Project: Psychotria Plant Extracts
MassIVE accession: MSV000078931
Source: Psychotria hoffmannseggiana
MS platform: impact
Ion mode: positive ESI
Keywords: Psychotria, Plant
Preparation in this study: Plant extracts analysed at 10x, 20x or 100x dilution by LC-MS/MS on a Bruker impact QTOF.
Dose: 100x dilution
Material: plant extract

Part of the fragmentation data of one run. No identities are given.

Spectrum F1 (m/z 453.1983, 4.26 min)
136.0774 61, 175.0464 61, 180.0614 64, 182.0862 68, 219.0911 1000, 220.0215 76, 220.0988 264, 223.1205 61, 275.1549 60, 291.1508 70

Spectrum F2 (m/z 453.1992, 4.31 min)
105.1440 96, 219.0600 86, 219.0903 1000, 220.0971 334, 223.1382 81, 223.9506 86, 268.9731 79, 291.1442 142, 352.8878 89, 453.2050 369

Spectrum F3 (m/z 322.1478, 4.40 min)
144.0797 160, 221.0999 120, 222.1169 140, 223.1222 1000, 247.1358 107, 251.1521 327, 279.1080 120, 293.1635 462, 294.1701 117, 313.1408 233

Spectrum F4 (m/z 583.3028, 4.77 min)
144.0810 94, 207.0550 121, 250.1440 164, 263.1546 107, 381.1953 109, 399.2089 415, 400.2089 101, 542.3011 92, 581.2826 95, 583.3055 1000

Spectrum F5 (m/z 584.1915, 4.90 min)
151.0365 134, 177.0533 1000, 178.0573 214, 207.0713 86, 244.1334 82, 261.0770 93, 303.1875 90, 353.0523 99, 372.0370 106, 372.8667 88

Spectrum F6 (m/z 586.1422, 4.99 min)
127.0403 121, 145.0278 199, 177.0550 1000, 178.0592 206, 195.0670 100, 321.0964 138, 339.1038 139, 340.1025 106, 361.0896 164, 431.1278 158

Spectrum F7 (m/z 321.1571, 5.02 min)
144.0804 219, 145.0264 99, 145.0877 97, 246.1140 361, 247.1172 201, 259.1209 141, 261.1373 1000, 262.1417 340, 263.1433 106, 289.1332 154

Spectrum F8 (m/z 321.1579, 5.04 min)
130.0669 66, 144.0799 155, 160.0802 70, 167.0735 70, 194.0979 86, 245.1069 208, 246.1140 354, 247.1208 67, 261.1389 1000, 262.1426 262

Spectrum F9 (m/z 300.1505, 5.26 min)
144.0798 1000, 147.9071 88, 221.1071 126, 243.0991 89, 259.1383 89, 269.1052 88, 285.1340 94, 290.1412 378, 291.1460 197, 300.1534 128

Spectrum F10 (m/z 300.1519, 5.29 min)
114.9719 114, 144.0794 1000, 145.0826 192, 160.0811 130, 237.1312 176, 247.1203 126, 255.1295 124, 269.1025 150, 271.1186 120, 290.1397 270

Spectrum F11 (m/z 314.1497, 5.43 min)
144.0812 897, 181.0803 96, 184.0966 127, 185.1082 314, 223.1227 109, 247.1251 115, 283.1507 181, 301.1542 115, 307.1548 126, 314.1508 1000

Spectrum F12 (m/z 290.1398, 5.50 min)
144.0808 217, 170.0594 95, 237.0963 114, 247.1266 99, 259.1243 97, 266.1273 92, 267.1395 133, 287.1176 127, 288.1201 198, 290.1399 1000

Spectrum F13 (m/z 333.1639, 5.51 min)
131.0835 91, 144.0814 1000, 145.0825 157, 168.0759 132, 202.0897 97, 232.7567 113, 256.9643 93, 293.1551 132, 324.6596 109, 331.1063 401

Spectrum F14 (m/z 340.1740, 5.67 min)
103.0555 189, 144.0803 1000, 170.0970 247, 171.1057 110, 181.0777 127, 184.0967 131, 265.0964 108, 287.1214 110, 299.0535 122, 303.1738 131

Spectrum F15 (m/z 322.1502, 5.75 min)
130.0645 103, 144.0812 1000, 154.0628 100, 158.0955 102, 185.1047 112, 197.1057 102, 221.1085 176, 262.1309 103, 265.0954 103, 280.1392 117

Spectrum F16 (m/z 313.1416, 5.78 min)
144.0807 1000, 145.0843 153, 158.0945 139, 170.0944 204, 221.1097 165, 260.1146 190, 265.1025 162, 289.0952 211, 291.1078 139, 293.1423 234

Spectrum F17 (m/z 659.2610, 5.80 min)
119.0843 85, 176.0378 97, 207.0713 111, 219.0907 1000, 220.0984 249, 221.1078 136, 234.2346 90, 237.1006 80, 657.3527 85, 659.2606 429

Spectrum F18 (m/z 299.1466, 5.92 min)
118.0678 107, 135.1015 89, 144.0799 1000, 256.1002 101, 257.2464 94, 265.1221 107, 277.8222 104, 279.1607 94, 291.1554 152, 294.8006 126

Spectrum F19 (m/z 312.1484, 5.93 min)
143.0711 125, 144.0802 1000, 145.0852 191, 223.1259 125, 247.1374 112, 261.1317 114, 275.1274 139, 280.1309 135, 305.1388 212, 310.1689 133

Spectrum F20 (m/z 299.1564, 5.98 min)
115.0552 47, 143.0722 106, 144.0811 1000, 145.0848 53, 171.0925 63, 248.1259 53, 271.1242 53, 283.1227 76, 285.1346 69, 297.1331 86

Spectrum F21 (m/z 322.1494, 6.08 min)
143.0714 288, 144.0804 1000, 170.0929 178, 171.0884 150, 221.1093 146, 249.1379 186, 252.0934 123, 283.1336 119, 301.1292 146, 305.1292 136

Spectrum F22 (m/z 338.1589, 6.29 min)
105.0706 86, 143.0706 183, 144.0806 1000, 145.0829 195, 197.1069 115, 228.9945 81, 261.1414 81, 264.1153 100, 289.1654 106, 292.9617 81

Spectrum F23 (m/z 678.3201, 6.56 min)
141.0654 145, 193.1014 128, 227.1220 160, 263.1081 174, 279.1350 174, 321.1565 147, 650.3316 133, 651.3149 126, 663.3013 133, 678.3246 1000

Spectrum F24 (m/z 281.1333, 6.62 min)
117.0680 209, 130.0668 133, 143.0730 272, 144.0806 1000, 197.1059 134, 209.1064 152, 247.1234 120, 248.1294 125, 273.1149 138, 279.1219 296

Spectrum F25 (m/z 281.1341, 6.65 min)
130.0657 147, 143.0762 366, 144.0806 1000, 156.0798 155, 168.0819 170, 171.9293 140, 209.1027 323, 249.1314 147, 267.1226 206, 281.1360 355

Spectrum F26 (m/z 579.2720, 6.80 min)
247.1252 235, 249.1371 138, 261.1366 142, 273.1407 139, 288.1593 420, 291.1190 146, 317.1637 138, 395.1693 143, 551.2878 158, 579.2770 1000

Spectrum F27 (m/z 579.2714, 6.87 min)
247.1212 287, 248.1283 207, 263.1157 208, 275.1162 203, 288.1569 328, 303.1481 167, 395.1758 170, 407.1906 155, 551.2785 152, 579.2719 1000

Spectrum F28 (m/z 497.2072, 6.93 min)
144.0797 200, 144.1001 167, 158.9600 117, 176.1039 137, 219.0900 1000, 220.0987 188, 273.1446 265, 274.1653 115, 356.8284 110, 481.1748 115

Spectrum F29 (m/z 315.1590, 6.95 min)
127.0563 119, 144.0803 1000, 145.0824 150, 182.0834 115, 251.1649 98, 255.1264 109, 277.1259 104, 292.1275 106, 299.1394 100, 300.1454 100

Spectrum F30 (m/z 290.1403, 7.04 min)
143.0760 98, 144.0810 1000, 145.0839 137, 170.0961 89, 171.0935 84, 197.1042 90, 221.1093 81, 225.1038 71, 259.1084 86, 288.1164 66

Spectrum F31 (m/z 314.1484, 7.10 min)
107.0505 103, 117.0707 124, 143.0728 147, 144.0803 1000, 145.0357 105, 155.0718 107, 170.0916 130, 197.1123 149, 285.1011 107, 291.1518 161

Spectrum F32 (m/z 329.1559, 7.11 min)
122.0520 147, 144.0822 1000, 145.0803 201, 161.1025 130, 248.1372 135, 287.1147 199, 289.1347 130, 290.1644 128, 305.1301 145, 327.2114 130

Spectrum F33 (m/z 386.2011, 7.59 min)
127.0564 98, 144.0805 1000, 145.0845 362, 225.1257 103, 294.1554 181, 301.1222 105, 301.1545 123, 303.1599 100, 318.9550 100, 337.1576 123

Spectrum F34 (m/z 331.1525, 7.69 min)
117.0721 101, 143.0754 170, 144.0807 1000, 197.1088 125, 266.0974 116, 279.1063 84, 280.1193 82, 313.0957 104, 318.1337 86, 322.1543 190

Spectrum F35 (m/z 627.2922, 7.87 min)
223.1242 101, 251.1165 1000, 252.1200 200, 253.1175 57, 317.1552 71, 327.1512 85, 329.1248 80, 330.1300 61, 345.1577 925, 346.1616 247

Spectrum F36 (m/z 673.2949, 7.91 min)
170.0958 81, 209.0957 93, 247.1377 113, 249.1254 113, 276.3085 88, 319.1464 98, 337.1523 1000, 338.1542 272, 339.1642 156, 354.8801 86

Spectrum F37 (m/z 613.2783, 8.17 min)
249.1344 153, 251.1507 280, 253.1405 190, 303.1481 953, 304.1477 239, 329.1260 224, 381.1625 165, 429.1904 246, 611.2969 199, 613.2763 1000

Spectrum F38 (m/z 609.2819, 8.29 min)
247.1232 170, 248.1286 385, 249.1353 211, 250.1370 204, 261.0965 157, 350.1237 203, 577.2615 1000, 578.2625 362, 579.2596 258, 609.2834 331

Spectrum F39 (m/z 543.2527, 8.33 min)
108.8954 128, 186.9798 121, 271.1206 1000, 272.1262 249, 276.1594 139, 360.7832 159, 373.1718 516, 374.1772 298, 395.4843 137, 516.2431 164

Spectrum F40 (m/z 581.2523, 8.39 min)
171.0902 168, 199.0832 188, 366.1602 111, 367.1331 162, 369.1621 113, 383.1743 1000, 384.1695 408, 458.9063 115, 485.6824 117, 579.2657 166

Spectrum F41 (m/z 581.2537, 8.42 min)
144.0787 120, 171.0902 127, 199.0806 151, 299.1156 108, 311.1102 136, 369.1577 90, 383.1737 1000, 384.1791 385, 433.7138 111, 579.2704 122

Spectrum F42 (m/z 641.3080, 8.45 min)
249.1075 149, 251.1154 297, 287.1161 133, 301.1282 630, 302.1386 183, 303.1450 260, 304.1432 146, 327.1425 191, 359.1747 211, 641.3115 1000

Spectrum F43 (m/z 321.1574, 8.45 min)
108.0452 136, 144.0811 251, 156.0825 123, 223.1198 128, 251.1170 1000, 252.1237 162, 253.1246 113, 289.1317 179, 315.1419 123, 316.1510 153

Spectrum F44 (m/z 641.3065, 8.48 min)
170.0962 153, 287.1091 150, 301.1293 251, 302.1368 251, 303.1425 126, 315.1450 143, 327.1513 132, 359.1764 236, 577.2493 190, 641.3148 1000

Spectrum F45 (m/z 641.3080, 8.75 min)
170.0973 300, 249.1004 395, 251.1130 233, 300.1541 210, 301.1349 525, 302.1299 225, 359.1751 365, 577.2667 323, 609.2765 255, 641.3129 1000

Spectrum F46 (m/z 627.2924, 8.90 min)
144.0785 248, 251.1163 1000, 252.1172 407, 327.1497 787, 328.1516 301, 329.1250 270, 344.1531 268, 345.1588 729, 577.2574 222, 627.2953 844

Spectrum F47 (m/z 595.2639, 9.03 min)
171.0954 146, 273.1263 169, 371.1626 146, 395.1499 153, 396.1704 148, 397.1730 157, 405.1520 181, 517.2250 138, 565.2587 138, 595.2682 1000

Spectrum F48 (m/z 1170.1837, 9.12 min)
155.8463 78, 202.0048 78, 248.8992 82, 249.1801 1000, 250.1857 209, 251.0914 78, 332.9469 71, 943.9872 336, 944.9991 90, 945.2233 76

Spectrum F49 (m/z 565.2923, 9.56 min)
170.0962 217, 171.0954 146, 293.2086 507, 294.2122 84, 353.1989 131, 380.2171 83, 381.1936 646, 382.1941 322, 383.2174 96, 565.2975 1000

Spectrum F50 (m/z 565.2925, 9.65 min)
144.0835 141, 156.0786 146, 168.0749 101, 170.0941 122, 224.1254 122, 293.2083 1000, 294.2089 386, 380.1895 122, 408.2322 96, 565.2933 319

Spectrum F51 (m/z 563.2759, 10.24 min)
226.9541 88, 337.1617 131, 338.1768 101, 339.1911 103, 364.1790 83, 365.1786 121, 378.1957 298, 394.1955 162, 533.2639 106, 563.2777 1000

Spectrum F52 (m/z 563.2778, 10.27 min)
337.1675 167, 339.1799 129, 351.1864 144, 364.1796 330, 365.1804 143, 378.1957 199, 395.1824 133, 533.2689 144, 561.2602 167, 563.2798 1000

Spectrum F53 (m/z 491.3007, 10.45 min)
197.7672 96, 203.1399 197, 219.1741 1000, 220.1771 187, 221.1790 141, 221.9419 91, 271.1230 137, 272.1258 181, 273.1355 273, 491.2972 155

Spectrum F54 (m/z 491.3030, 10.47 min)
133.1011 111, 175.1537 98, 175.9324 81, 203.1443 249, 219.1730 1000, 220.1780 89, 258.1175 73, 271.1187 133, 272.1457 89, 273.1381 163

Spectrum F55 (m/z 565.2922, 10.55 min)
144.0776 79, 169.0748 111, 170.0939 250, 249.1350 111, 349.1755 71, 366.1923 121, 380.2108 136, 536.2665 98, 563.2770 147, 565.2935 1000

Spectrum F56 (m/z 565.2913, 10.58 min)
170.0967 259, 171.0942 333, 366.1861 178, 378.1920 279, 379.1953 193, 380.2111 466, 533.2718 215, 536.2684 257, 563.2830 514, 565.2922 1000

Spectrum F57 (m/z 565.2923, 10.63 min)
170.0975 266, 209.1042 70, 221.1038 87, 247.1241 70, 249.1354 142, 366.1908 75, 379.1973 74, 380.2108 141, 381.2041 90, 565.2945 1000

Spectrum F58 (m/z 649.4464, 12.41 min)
158.9601 60, 252.8807 56, 311.9452 72, 315.9655 69, 383.8110 67, 447.4411 59, 457.1299 57, 550.1003 64, 629.3016 59, 649.4476 1000

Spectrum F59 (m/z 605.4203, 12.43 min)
128.9614 44, 177.1142 63, 202.8796 50, 306.8582 44, 319.1575 43, 366.8991 43, 466.2300 53, 515.9171 58, 556.0914 46, 605.4229 1000

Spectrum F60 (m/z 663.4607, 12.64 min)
184.8838 43, 243.9438 43, 416.7798 39, 435.3440 43, 436.3745 38, 590.4271 48, 629.1516 46, 629.9056 38, 661.9404 43, 663.4648 1000
